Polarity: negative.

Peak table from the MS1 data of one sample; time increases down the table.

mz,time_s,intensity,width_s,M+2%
244.866,8,9.1e0,6,-
323.745,8,3.0e0,7,-
215.825,9,1.3e1,3,-
305.777,10,1.8e1,11,-
218.827,10,1.3e1,15,-
542.749,10,4.1e0,7,-
145.900,11,1.3e1,9,-
176.853,11,1.1e1,10,-
217.827,11,9.4e0,14,-
184.890,11,6.0e0,16,-
453.672,11,5.7e0,8,-
308.783,12,1.5e1,8,-
407.706,12,4.1e0,8,-
143.897,14,2.0e1,17,-
146.936,14,1.4e1,8,-
314.863,14,3.0e0,7,-
190.926,15,9.6e0,7,-
600.582,15,4.1e0,8,-
388.821,16,1.3e1,3,-
362.717,16,1.2e1,7,-
363.721,16,1.0e1,9,-
318.759,16,7.9e0,10,-
222.826,18,9.1e0,13,-
392.819,19,1.1e1,7,-
186.887,19,5.1e0,8,-
763.583,19,4.1e0,9,-
310.781,20,1.4e1,13,-
359.717,20,8.2e0,10,-
182.858,20,7.1e0,8,-
101.966,20,6.1e0,7,-
247.937,21,2.0e1,9,-
115.921,21,7.1e0,14,-
216.830,22,1.0e1,12,-
304.865,22,5.1e0,8,-
526.686,23,5.1e0,11,-
140.899,24,1.6e1,7,-
220.829,24,1.2e1,10,-
240.863,24,8.7e0,5,-
235.817,24,5.1e0,11,-
187.892,25,6.1e0,10,-
